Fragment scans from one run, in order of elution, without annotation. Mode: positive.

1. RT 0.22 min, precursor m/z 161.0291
60.0858/4
85.0287/48
102.0919/100
103.0391/96
103.0938/3
104.0419/3

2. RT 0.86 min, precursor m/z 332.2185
72.0834/4
86.0965/9
105.0334/36
106.0370/5
149.0598/100
150.0615/11
155.0798/4
163.0746/4
185.1647/5
195.0130/3

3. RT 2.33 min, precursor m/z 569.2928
86.0983/3
164.1073/14
165.1107/5
186.1125/3
194.1166/2
196.1331/12
197.1362/2
210.1119/8
212.1244/6
245.1859/12
246.1871/3
277.1918/9
323.1956/100
324.1993/24
325.2047/5
335.2005/2
337.1049/3
353.2072/15
354.2145/3
371.2182/14
372.2199/3
389.2267/9
392.1903/4
533.2711/4
551.2827/3

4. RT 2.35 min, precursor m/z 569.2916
86.0984/2
164.1072/16
186.1127/3
196.1331/14
210.1131/10
212.1287/4
230.1377/4
245.1848/11
246.1875/2
277.1913/7
307.2012/2
323.1965/100
324.2005/25
325.2062/4
335.1933/4
353.2057/13
354.2076/2
371.2171/13
372.2211/3
389.2281/10
390.2299/2
533.2702/5
534.2712/3

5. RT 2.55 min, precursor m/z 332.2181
105.0334/36
149.0601/100
150.0625/6
173.1286/13

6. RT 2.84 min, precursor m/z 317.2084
102.0581/2
105.0343/57
106.0363/4
112.1126/26
131.0017/2
137.0592/2
149.0601/100
150.0662/5
158.1182/50
159.1201/3

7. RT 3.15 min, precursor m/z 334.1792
86.0978/8
98.9762/61
105.0342/56
107.0487/9
110.9745/6
116.9867/15
130.0660/21
131.0881/7
132.0452/9
149.0181/4
149.0604/100
150.0632/12
157.0753/6
158.0602/26
158.9979/15
159.0841/19
167.0714/45
170.0754/5
170.9974/6
175.0880/44
176.0885/6
177.0080/9
181.0865/8
187.0752/15
189.0914/8
197.0137/5
203.0831/14
204.0780/8
211.0305/5
217.0872/7
221.0931/15
231.1057/11
232.0304/7
233.0752/7
243.0190/9
249.1136/14

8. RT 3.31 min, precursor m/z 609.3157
89.0605/4
133.0874/5
169.1380/5
181.0503/11
197.1296/14
213.1257/30
214.1273/7
253.1058/4
265.1448/4
285.0927/5
295.1520/4
296.2015/11
297.1311/5
307.1562/4
323.1492/4
337.1072/17
338.1097/4
339.1835/4
351.1803/5
365.1428/15
366.1430/5
396.2758/3
465.2209/4
562.2688/9
563.2828/4
607.2452/7
609.3162/100

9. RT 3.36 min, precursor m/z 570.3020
70.0664/3
116.0718/9
146.0648/6
213.1255/100
214.1287/13
217.1026/10
227.0851/3
245.0983/19
246.1006/3
323.1984/3

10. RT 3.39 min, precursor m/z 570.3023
70.0665/4
104.0542/4
116.0723/9
146.0652/7
213.1255/100
214.1287/13
217.1022/12
227.0872/2
245.0982/17
246.1022/3
267.1585/4
358.1807/2

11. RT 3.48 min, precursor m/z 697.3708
151.0389/3
213.1260/19
297.1012/4
337.1078/3
407.1467/3
622.0368/3
694.3215/3
695.3123/2
697.3713/100

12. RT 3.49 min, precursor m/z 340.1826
86.0978/89
97.0302/9
105.0350/100
106.0398/11
161.0717/10
163.0777/63
199.1827/52
208.0588/9
233.0715/15
252.1048/11
338.1115/10

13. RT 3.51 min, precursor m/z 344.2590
70.0663/3
86.0980/100
87.0999/5
105.0355/51
106.0392/5
114.0969/3
120.0841/3
155.0825/4
163.0773/25
164.0794/7
181.0499/3
186.1538/7
199.1830/55
227.0616/5
227.1786/3
229.1576/3
231.1750/8
245.0726/11
263.0844/8

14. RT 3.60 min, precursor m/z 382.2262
87.0478/14
89.0613/72
111.0445/13
133.0877/61
137.0614/13
145.0180/38
163.0301/25
174.0737/36
177.1137/42
181.0430/14
183.0764/13
189.0472/25
196.0870/55
205.0929/13
207.0563/52
218.1005/51
223.1472/22
231.0605/15
233.0717/82
234.0786/16
236.1314/14
240.1148/32
251.0835/63
251.1418/14
252.0915/15
262.1287/18
277.1014/100
321.1287/24
322.1334/14
337.1794/16
359.1873/41
359.6914/18
380.2474/48

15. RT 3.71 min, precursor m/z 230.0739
77.0409/6
95.0506/3
105.0359/100
106.0394/10
145.0189/4
147.9868/6
149.0621/50
150.0641/4
160.9931/23
163.0309/4
165.9941/6
179.0050/31
184.0069/6
197.0153/29
198.0203/2
202.0168/3
215.0269/26
216.0321/2

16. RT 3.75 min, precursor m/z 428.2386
89.0616/12
133.0888/11
144.0798/3
163.0312/3
166.0918/2
174.0755/6
177.1145/5
181.0498/3
183.0822/2
189.0461/4
196.0877/3
207.0569/6
218.1033/5
225.0747/2
232.0735/4
233.0735/10
240.1170/3
247.0911/2
251.0846/8
262.1245/3
277.1005/10
284.1440/2
303.1172/2
321.1287/2
365.1509/2
403.2130/3
403.7179/4
425.2297/22
425.7312/22
426.2302/7
426.7307/2
428.2374/100

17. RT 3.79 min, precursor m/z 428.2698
71.0523/2
73.0308/36
74.0332/4
80.0564/16
87.0465/13
89.0618/100
90.0660/7
102.0697/27
105.0343/5
111.0772/5
115.0771/3
124.0832/15
127.0794/2
133.0882/95
134.0922/8
136.0800/3
149.0145/2
155.1024/3
163.0814/3
177.1144/22
199.1474/2
221.1419/5
229.0793/4
233.0775/3
251.0880/3
267.1624/2
291.1979/2
425.2293/3
425.7296/3
426.2277/5

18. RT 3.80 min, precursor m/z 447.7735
89.0614/100
133.0880/84
134.0923/12
144.0790/20
161.0693/9
163.0311/13
166.0916/14
174.0762/8
177.1140/45
178.1251/9
181.0473/9
189.0462/13
196.0923/18
207.0595/21
211.1510/9
218.1037/28
221.1401/9
233.0766/33
234.0807/10
240.1153/28
249.1207/9
251.0853/28
277.1008/38
284.1434/8
303.1262/10
321.1274/16
347.1436/9
365.1605/16
419.2318/8
425.2317/35
425.7352/10

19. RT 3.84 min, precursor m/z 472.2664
89.0621/9
133.0885/8
144.0794/4
166.0940/1
174.0769/2
177.1152/4
189.0456/1
196.0902/2
196.1350/1
207.0568/2
214.1496/2
218.1037/2
221.1437/1
233.0737/2
240.1159/2
251.0865/3
262.1291/2
277.1016/4
284.1453/1
306.1541/1
309.2231/1
321.1284/2
365.1589/1
425.7362/1
447.2444/3
447.7454/2
453.2113/1
469.2559/21
469.7596/17
470.2594/4
470.7622/1
472.2657/100

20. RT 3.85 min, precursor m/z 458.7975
73.0308/15
80.0570/5
86.0988/3
87.0466/7
89.0623/100
90.0651/7
102.0697/13
111.0774/3
116.0721/5
124.0824/9
131.0039/3
131.0726/7
133.0884/82
134.0928/3
144.0788/10
146.1000/3
147.0535/3
155.1027/4
166.0938/3
175.0985/3
177.1152/47
184.1372/18
200.0761/3
221.1442/8
232.0752/3
233.0881/3
287.1506/5
331.1774/6
375.2071/4
419.2333/3
435.2315/6
437.2515/3
457.2373/4

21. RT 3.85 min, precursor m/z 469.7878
89.0621/100
110.0745/9
131.0750/8
133.0890/94
134.0911/11
144.0785/12
156.0816/17
166.0933/8
177.1144/64
178.1214/8
189.0457/13
196.0886/16
196.1376/12
207.0564/17
214.1468/16
218.1034/27
233.0754/26
240.1171/16
251.0862/17
262.1273/18
277.1022/32
291.2137/15
306.1552/10
309.2234/15
321.1298/22
365.1606/9
447.2455/24
447.7462/15
467.2762/16

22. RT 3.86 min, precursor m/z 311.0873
92.0517/14
108.0468/36
109.0500/3
127.0529/4
141.0562/4
154.0640/11
155.0716/6
156.0144/35
156.0799/100
157.0167/2
157.0513/2
157.0824/6
173.0616/8
218.0275/9
230.0846/4
245.1083/12
311.0869/17

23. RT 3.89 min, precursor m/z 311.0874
92.0518/18
108.0468/40
109.0499/3
127.0530/4
141.0559/6
154.0640/13
155.0716/6
156.0144/32
156.0798/100
157.0515/2
157.0827/6
173.0618/10
218.0271/9
230.0842/5
245.1080/11
311.0866/13

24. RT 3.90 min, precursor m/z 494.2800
89.0618/8
102.0714/1
124.0831/1
133.0885/9
134.0921/1
144.0795/3
166.0924/2
177.1156/6
189.0478/1
196.0900/1
205.0953/1
207.0575/1
218.1049/2
221.1440/1
233.0764/2
240.1155/2
241.1367/1
251.0850/2
262.1335/1
277.1039/2
321.1332/1
435.2240/1
469.2544/2
469.7578/2
475.1791/1
479.2574/1
491.2725/15
491.7726/11
492.2738/6
492.7763/2
494.2808/100

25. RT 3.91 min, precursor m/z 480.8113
73.0306/10
80.0566/13
87.0465/10
89.0622/100
102.0701/24
105.0743/5
110.0731/30
111.0763/6
124.0842/7
131.0741/4
133.0883/87
134.0938/5
144.0790/14
146.0983/5
156.0795/52
157.1260/7
160.9955/5
175.1001/6
177.1161/51
199.0965/4
221.1434/8
237.1155/4
267.1256/5
305.1572/5
305.2124/5
326.2141/7
335.1997/5
438.3044/32
440.3256/5
443.2445/7
479.2605/12

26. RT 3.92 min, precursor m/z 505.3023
73.0311/4
80.0566/4
87.0468/7
89.0621/71
90.0658/5
102.0699/13
124.0829/13
131.0719/7
133.0886/100
134.0916/6
144.0797/20
146.0977/3
155.1015/6
166.0939/8
175.0990/4
177.1159/45
178.1182/4
199.0987/2
221.1430/8
239.1562/3
243.1211/3
265.1683/3
283.1824/3
287.1508/3
375.2079/3
435.2311/3
437.2448/2
463.2632/3
479.2635/4

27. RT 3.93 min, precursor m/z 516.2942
89.0624/5
133.0888/5
144.0792/2
166.0931/1
177.1160/4
188.1069/1
196.0883/1
207.0585/1
221.1427/1
233.0749/1
240.1149/1
251.0828/1
262.1307/1
277.1007/1
321.1288/1
491.2701/2
513.2849/11
513.7872/8
514.2877/3
514.7878/1
516.2936/100

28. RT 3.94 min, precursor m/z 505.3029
73.0309/9
80.0562/5
86.0995/2
87.0466/9
89.0624/91
90.0658/6
102.0702/13
117.0948/4
122.0645/3
124.0829/5
131.0724/7
133.0890/100
134.0909/5
144.0795/18
166.0925/6
175.0978/3
177.1154/54
178.1190/4
188.1066/3
221.1420/11
239.1566/3
277.1092/4
303.1423/4
331.1822/4
375.2038/3
391.1980/3
419.2357/3
479.2585/3

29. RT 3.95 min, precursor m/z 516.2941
89.0620/8
123.0458/1
124.0833/2
133.0889/12
134.0921/2
144.0809/2
166.0940/2
174.0770/1
177.1152/6
188.1060/1
196.0877/1
218.1017/1
221.1420/1
230.1431/1
233.0731/1
240.1151/1
243.1244/1
251.0860/1
277.1020/2
321.1279/1
378.1612/1
419.2343/1
453.2210/1
482.2984/1
491.2734/1
491.7756/1
513.2843/11
513.7883/9
514.2853/4
514.7847/1
516.2939/100

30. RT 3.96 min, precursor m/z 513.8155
73.0310/9
80.0568/14
87.0466/13
89.0621/68
102.0699/24
111.0762/2
124.0827/21
131.0718/4
133.0889/100
134.0930/7
144.0800/8
146.0972/8
155.1006/5
166.0899/3
168.1092/2
175.0999/3
177.1158/30
178.1185/3
196.0896/3
207.0580/2
221.1432/5
230.1435/3
233.0752/3
240.1160/3
243.1234/3
251.0857/4
277.1011/4
337.1139/3
391.2079/3
482.2993/3
491.2729/2

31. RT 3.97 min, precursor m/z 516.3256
73.0308/21
80.0573/19
87.0463/14
89.0621/99
90.0659/6
102.0701/33
111.0756/4
113.0620/2
115.0789/3
117.0948/4
124.0834/23
131.0746/3
133.0888/100
134.0919/6
146.0975/8
155.1033/7
159.1063/3
166.0944/2
175.1001/3
177.1155/29
178.1199/4
212.1342/3
221.1446/7
230.1458/7
242.1449/3
260.1540/4
482.2949/3
483.2998/2
500.3122/3
513.2837/13
513.7889/5
514.2935/3

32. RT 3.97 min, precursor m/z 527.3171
73.0309/4
80.0565/3
87.0464/10
89.0624/83
90.0660/6
102.0700/13
117.0933/2
124.0843/10
131.0739/4
133.0887/100
134.0918/5
144.0794/17
146.0976/3
155.1032/5
166.0932/10
175.0996/3
177.1161/58
178.1194/6
188.1069/3
221.1437/11
283.1823/3
287.1533/5
331.1815/3
347.1738/3
349.1913/3
375.2085/3
391.2054/3
435.2312/3
479.2581/3
523.2831/3
525.3068/6

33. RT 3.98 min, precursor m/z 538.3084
89.0620/5
133.0892/7
134.0915/1
144.0801/3
166.0943/1
177.1159/5
196.0933/1
218.1042/1
221.1424/2
233.0743/1
240.1162/1
277.1027/1
513.2838/1
513.7844/1
535.2983/9
535.7999/7
536.3007/4
536.8052/1
538.3082/100

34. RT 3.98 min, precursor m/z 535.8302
80.0566/5
87.0469/8
89.0621/68
102.0706/6
133.0887/100
144.0795/27
166.0925/18
177.1160/55
178.1183/9
188.1063/8
196.0904/7
218.1035/6
221.1422/13
222.1471/5
233.0777/6
240.1182/12
251.0886/6
277.1042/15
306.1584/5
337.1148/8
375.2066/5
463.2585/6
479.2595/6
513.2886/17
523.2859/5

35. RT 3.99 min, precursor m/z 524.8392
80.0580/4
87.0468/9
89.0623/78
90.0659/3
102.0701/12
111.0742/3
124.0832/11
131.0728/6
133.0886/100
134.0919/4
135.1030/3
144.0808/21
146.0982/3
155.1042/4
166.0936/5
175.1017/5
177.1160/47
178.1178/3
188.1072/5
199.0959/3
207.0602/3
221.1425/12
235.1489/3
265.1705/3
277.1004/5
283.1816/3
287.1543/4
337.1129/7
364.2332/3
419.2313/3
479.2574/5
481.2759/3
523.2792/5

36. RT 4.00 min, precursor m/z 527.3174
73.0302/8
87.0471/11
89.0624/100
102.0703/9
117.0950/6
124.0862/8
131.0762/5
133.0893/100
134.0902/10
144.0791/20
146.0950/8
155.1030/6
166.0911/15
175.1021/5
177.1164/60
181.0549/7
211.0647/4
213.1285/7
221.1406/13
233.0767/5
243.1281/4
247.0828/4
251.0822/6
253.1657/5
283.1184/6
283.1822/5
295.1177/5
309.2003/4
331.1795/5
333.2299/8
337.1144/5
419.2309/6
437.2482/4
525.2994/9
527.3123/5

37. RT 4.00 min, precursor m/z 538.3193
73.0308/14
80.0568/11
87.0468/9
89.0621/72
90.0663/3
102.0697/27
111.0759/6
113.0624/3
115.0797/3
117.0947/2
124.0831/20
131.0728/4
133.0890/100
134.0923/11
144.0796/7
146.0972/7
155.1015/9
175.0996/3
177.1160/35
178.1187/5
188.1072/3
221.1425/5
239.1517/2
337.1098/3
365.1519/2
535.2990/15
535.8030/7
536.3004/5

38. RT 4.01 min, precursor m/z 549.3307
73.0305/3
80.0568/6
87.0470/7
89.0624/77
90.0651/5
102.0702/10
124.0843/5
131.0744/4
133.0891/100
134.0922/6
144.0798/21
146.0974/3
155.1022/4
166.0937/9
175.0998/3
177.1164/50
178.1186/4
188.1066/4
197.0801/3
213.1261/3
221.1437/13
243.1269/3
283.1786/3
287.1563/2
310.1643/8
337.1122/7
338.1172/2
419.2358/3
435.2289/3
479.2592/3
525.2952/2

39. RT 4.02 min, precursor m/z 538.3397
73.0314/13
73.0674/2
80.0568/19
87.0470/19
89.0625/99
90.0660/11
102.0708/26
111.0753/6
113.0640/3
117.0943/4
124.0835/18
131.0736/6
133.0890/100
134.0926/9
144.0796/3
146.0976/10
155.1026/8
159.1066/3
164.1121/3
166.0931/4
168.1101/2
175.1000/4
177.1165/28
178.1212/4
221.1462/3
229.0812/3
251.0856/3
261.1026/3
277.1037/5
295.1637/2
311.1129/6
337.1154/5
365.1491/2
535.3017/9
535.8003/4
536.3015/6

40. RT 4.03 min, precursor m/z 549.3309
70.0673/7
73.0313/4
80.0563/6
87.0468/5
89.0622/65
90.0654/4
102.0704/14
116.0740/5
117.0953/4
124.0837/7
131.0729/6
133.0893/100
134.0922/8
144.0798/21
146.0971/6
155.1019/5
166.0940/5
175.0990/5
177.1164/40
178.1192/5
183.1527/5
211.1507/5
213.1289/47
221.1431/11
225.0739/27
226.0766/5
251.0870/4
296.2049/4
310.1653/18
326.2149/6
337.1125/21
338.1151/7
338.1599/4
479.2610/4
523.2857/4
525.2969/4

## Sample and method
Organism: Homo sapiens
Instrument: maXis
Preparation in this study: Stool swabs extracted in 1:9 water:ethanol overnight at -20 C; milk extracted with methanol (1:4), resuspended in 1:1 methanol:water. C18 UHPLC, Bruker maXis HD qToF, positive mode MS/MS.
Material: milk feed
Clinical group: preterm infant
Method: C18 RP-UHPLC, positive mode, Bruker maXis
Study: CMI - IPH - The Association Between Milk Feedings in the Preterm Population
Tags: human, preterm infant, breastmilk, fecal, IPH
